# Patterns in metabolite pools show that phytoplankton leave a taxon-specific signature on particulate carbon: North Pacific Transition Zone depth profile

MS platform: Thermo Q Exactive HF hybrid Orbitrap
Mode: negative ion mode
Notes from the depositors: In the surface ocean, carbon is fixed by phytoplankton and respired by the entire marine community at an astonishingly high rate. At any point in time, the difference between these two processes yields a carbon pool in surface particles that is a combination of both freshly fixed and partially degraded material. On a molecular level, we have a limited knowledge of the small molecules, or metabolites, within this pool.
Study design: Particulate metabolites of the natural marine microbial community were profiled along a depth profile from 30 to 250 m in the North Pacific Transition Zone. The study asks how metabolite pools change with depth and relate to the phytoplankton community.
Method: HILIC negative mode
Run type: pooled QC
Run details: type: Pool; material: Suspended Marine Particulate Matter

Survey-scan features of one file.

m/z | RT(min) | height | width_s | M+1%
130.040 | 11.97 | 1.2e5 | 11 | -
123.055 | 11.97 | 1.1e5 | 7 | -
60.977 | 11.99 | 1.8e5 | 51 | -
82.960 | 12.00 | 7.6e4 | 8 | -
60.870 | 12.02 | 4.2e5 | 8 | -
117.018 | 12.02 | 1.2e5 | 32 | -
102.055 | 12.02 | 1.1e5 | 5 | -
115.003 | 12.03 | 2.8e5 | 8 | -
74.024 | 12.03 | 1.6e5 | 15 | -
147.029 | 12.03 | 1.5e5 | 52 | -
88.003 | 12.03 | 1.5e5 | 63 | -
146.045 | 12.03 | 1.3e5 | 7 | -
115.039 | 12.05 | 3.2e5 | 60 | -
167.057 | 12.05 | 1.1e5 | 22 | -
61.027 | 12.06 | 2.5e5 | 16 | -
61.005 | 12.08 | 1.7e5 | 8 | -
120.056 | 12.09 | 1.8e5 | 14 | -
174.889 | 12.09 | 1.6e5 | 10 | -
61.009 | 12.11 | 1.6e5 | 33 | -
61.008 | 12.11 | 1.3e5 | 15 | -
170.996 | 12.12 | 1.2e5 | 26 | -
206.952 | 12.14 | 8.9e4 | 9 | -
184.007 | 12.16 | 1.3e5 | 25 | -
213.073 | 12.16 | 1.1e5 | 16 | -
95.024 | 12.16 | 1.1e5 | 6 | -
86.024 | 12.17 | 1.5e5 | 42 | -
112.998 | 12.20 | 1.3e5 | 32 | -
131.036 | 12.22 | 2.4e5 | 15 | -
148.051 | 12.22 | 1.8e5 | 23 | -
134.035 | 12.22 | 1.6e5 | 17 | -
157.050 | 12.22 | 1.3e5 | 79 | -
186.078 | 12.22 | 1.3e5 | 8 | -
124.051 | 12.22 | 1.2e5 | 22 | -
145.051 | 12.23 | 4.1e5 | 8 | -
130.040 | 12.23 | 1.8e5 | 12 | -
227.560 | 12.23 | 1.7e5 | 7 | -
105.045 | 12.23 | 1.5e5 | 12 | -
114.019 | 12.23 | 8.6e4 | 17 | -
147.067 | 12.23 | 8.2e4 | 11 | -
61.027 | 12.25 | 2.9e5 | 14 | -
60.957 | 12.26 | 2.8e5 | 21 | -
121.051 | 12.28 | 2.1e5 | 15 | -
136.051 | 12.28 | 1.8e5 | 23 | -
163.062 | 12.28 | 1.6e5 | 19 | -
82.040 | 12.31 | 1.3e5 | 29 | -
121.029 | 12.32 | 3.6e5 | 32 | -
346.057 | 12.32 | 1.7e5 | 13 | -
227.556 | 12.34 | 1.9e5 | 24 | -
206.952 | 12.34 | 1.0e5 | 7 | -
237.125 | 12.35 | 7.2e4 | 12 | -
92.024 | 12.37 | 2.2e5 | 21 | -
91.029 | 12.38 | 3.1e5 | 4 | -
82.029 | 12.38 | 2.1e5 | 12 | -
61.009 | 12.38 | 1.6e5 | 15 | -
110.035 | 12.38 | 1.4e5 | 7 | -
133.051 | 12.38 | 1.4e5 | 15 | -
124.051 | 12.38 | 9.9e4 | 10 | -
171.139 | 12.41 | 1.3e5 | 23 | -
176.817 | 12.41 | 1.1e5 | 12 | -
104.985 | 12.41 | 7.5e4 | 13 | -
186.026 | 12.43 | 2.1e5 | 6 | -
102.055 | 12.43 | 2.0e5 | 10 | -
225.796 | 12.43 | 1.7e5 | 55 | -
128.034 | 12.44 | 1.7e5 | 13 | -
86.024 | 12.46 | 1.2e5 | 8 | -
268.072 | 12.46 | 1.1e5 | 8 | -
213.073 | 12.47 | 9.9e4 | 7 | -
157.015 | 12.49 | 1.9e5 | 28 | -
352.147 | 12.49 | 1.5e5 | 7 | -
95.024 | 12.49 | 1.2e5 | 15 | -
227.555 | 12.50 | 2.1e5 | 9 | -
375.119 | 12.50 | 8.7e4 | 7 | -
389.127 | 12.52 | 2.1e5 | 10 | -
156.000 | 12.52 | 1.3e5 | 32 | -
137.940 | 12.53 | 9.5e4 | 17 | -
99.969 | 12.56 | 1.3e5 | 6 | -
61.004 | 12.58 | 1.8e5 | 6 | -
61.036 | 12.59 | 2.6e5 | 33 | -
60.979 | 12.59 | 1.6e5 | 24 | -
206.952 | 12.62 | 1.2e5 | 14 | -
246.058 | 12.62 | 1.2e5 | 21 | -
167.057 | 12.62 | 9.0e4 | 15 | -
61.027 | 12.64 | 3.4e5 | 26 | -
85.028 | 12.65 | 1.3e5 | 19 | -
268.072 | 12.65 | 1.3e5 | 5 | -
93.034 | 12.67 | 2.8e5 | 150 | -
118.040 | 12.67 | 1.4e5 | 15 | -
138.019 | 12.67 | 9.5e4 | 11 | -
129.091 | 12.70 | 1.7e5 | 43 | -
176.817 | 12.72 | 1.3e5 | 24 | -
350.868 | 12.73 | 1.5e5 | 9 | -
221.801 | 12.75 | 2.4e5 | 10 | -
112.922 | 12.75 | 1.3e5 | 32 | -
100.039 | 12.75 | 9.0e4 | 8 | -
60.957 | 12.76 | 2.9e5 | 25 | -
135.982 | 12.76 | 8.3e4 | 9 | -
68.013 | 12.78 | 2.2e5 | 9 | -
131.035 | 12.79 | 3.5e5 | 7 | -
132.029 | 12.79 | 3.4e5 | 8 | -
120.056 | 12.79 | 3.3e5 | 5 | -
148.051 | 12.79 | 2.3e5 | 8 | -
157.051 | 12.79 | 2.0e5 | 9 | -
105.045 | 12.79 | 1.8e5 | 10 | -
134.035 | 12.79 | 1.7e5 | 10 | -
103.988 | 12.79 | 1.2e5 | 7 | -
82.040 | 12.79 | 1.1e5 | 6 | -
170.996 | 12.79 | 9.7e4 | 6 | -
61.009 | 12.82 | 1.9e5 | 27 | -
60.974 | 12.82 | 1.8e5 | 11 | -
95.024 | 12.82 | 1.3e5 | 15 | -
112.998 | 12.82 | 1.2e5 | 5 | -
61.002 | 12.84 | 4.0e5 | 8 | -
223.798 | 12.84 | 2.4e5 | 155 | -
87.044 | 12.85 | 2.9e5 | 81 | -
115.003 | 12.85 | 7.4e4 | 11 | -
268.072 | 12.87 | 9.5e4 | 6 | -
104.985 | 12.88 | 1.1e5 | 22 | -
143.107 | 12.90 | 3.0e5 | 21 | -
61.009 | 12.91 | 1.5e5 | 8 | -
130.040 | 12.91 | 1.3e5 | 6 | -
158.008 | 12.91 | 1.2e5 | 47 | -
135.982 | 12.91 | 8.9e4 | 10 | -
92.024 | 12.93 | 2.3e5 | 5 | -
82.029 | 12.93 | 2.3e5 | 14 | -
68.013 | 12.93 | 2.2e5 | 7 | -
227.558 | 12.93 | 2.1e5 | 17 | -
82.040 | 12.93 | 1.8e5 | 7 | -
138.019 | 12.93 | 1.5e5 | 11 | -
112.998 | 12.93 | 1.0e5 | 6 | -
213.073 | 12.93 | 1.0e5 | 8 | -
167.057 | 12.93 | 7.8e4 | 7 | -
61.004 | 12.94 | 1.8e5 | 10 | -
165.019 | 12.94 | 8.9e4 | 13 | -
157.051 | 12.96 | 2.0e5 | 8 | -
61.036 | 12.97 | 2.5e5 | 19 | -
61.027 | 12.99 | 3.3e5 | 5 | -
89.023 | 12.99 | 1.7e5 | 130 | -
152.947 | 12.99 | 1.7e5 | 83 | -
216.830 | 12.99 | 1.5e5 | 14 | -
255.923 | 13.00 | 1.3e5 | 13 | -
206.952 | 13.02 | 1.3e5 | 9 | -
214.081 | 13.05 | 7.3e4 | 9 | -
311.898 | 13.08 | 1.3e5 | 33 | -
168.050 | 13.08 | 7.9e4 | 5 | -
82.029 | 13.12 | 3.3e5 | 5 | -
92.024 | 13.12 | 3.3e5 | 5 | -
171.067 | 13.12 | 2.5e5 | 5 | -
163.062 | 13.12 | 2.0e5 | 9 | -
86.024 | 13.12 | 1.7e5 | 42 | -
105.045 | 13.12 | 1.6e5 | 15 | -
98.024 | 13.12 | 1.6e5 | 84 | -
283.265 | 13.14 | 2.0e5 | 23 | -
227.555 | 13.17 | 2.1e5 | 27 | -
225.796 | 13.17 | 1.7e5 | 49 | -
165.019 | 13.17 | 1.5e5 | 9 | -
135.982 | 13.17 | 1.2e5 | 12 | -
64.000 | 13.18 | 1.3e5 | 10 | -
312.398 | 13.20 | 1.1e5 | 18 | -
227.558 | 13.23 | 2.1e5 | 10 | -
61.017 | 13.24 | 4.4e5 | 10 | -
77.054 | 13.24 | 2.1e5 | 7 | -
118.903 | 13.24 | 1.1e5 | 6 | -
117.018 | 13.26 | 4.4e5 | 11 | -
103.039 | 13.26 | 3.9e5 | 13 | -
302.035 | 13.27 | 9.3e4 | 9 | -
184.007 | 13.29 | 1.2e5 | 7 | -
112.998 | 13.30 | 9.0e4 | 14 | -
61.009 | 13.32 | 1.9e5 | 14 | -
88.003 | 13.32 | 1.0e5 | 22 | -
101.035 | 13.33 | 1.5e5 | 102 | -
216.831 | 13.35 | 1.8e5 | 20 | -
127.896 | 13.38 | 3.3e5 | 131 | -
350.868 | 13.38 | 1.1e5 | 19 | -
171.016 | 13.39 | 2.8e5 | 9 | -
117.018 | 13.39 | 1.5e5 | 42 | -
311.898 | 13.39 | 1.2e5 | 16 | -
85.028 | 13.39 | 1.1e5 | 5 | -
255.923 | 13.39 | 9.7e4 | 14 | -
134.035 | 13.41 | 9.1e4 | 8 | -
61.003 | 13.42 | 3.0e5 | 16 | -
61.006 | 13.42 | 1.6e5 | 7 | -
145.051 | 13.44 | 3.1e5 | 5 | -
60.976 | 13.44 | 1.8e5 | 22 | -
82.040 | 13.44 | 1.5e5 | 5 | -
171.067 | 13.44 | 1.4e5 | 10 | -
206.952 | 13.44 | 1.3e5 | 9 | -
311.399 | 13.44 | 1.2e5 | 5 | -
171.139 | 13.47 | 1.1e5 | 49 | -
101.023 | 13.50 | 2.2e5 | 138 | -
116.906 | 13.52 | 1.2e5 | 21 | -
64.000 | 13.56 | 1.2e5 | 5 | -
61.027 | 13.58 | 3.7e5 | 42 | -
100.985 | 13.58 | 2.2e5 | 158 | -
85.028 | 13.58 | 1.1e5 | 6 | -
120.954 | 13.59 | 1.3e5 | 7 | -
172.976 | 13.59 | 1.0e5 | 12 | -
104.985 | 13.61 | 1.7e5 | 22 | -
158.008 | 13.61 | 1.3e5 | 23 | -
118.903 | 13.61 | 1.0e5 | 4 | -
226.054 | 13.61 | 9.6e4 | 6 | -
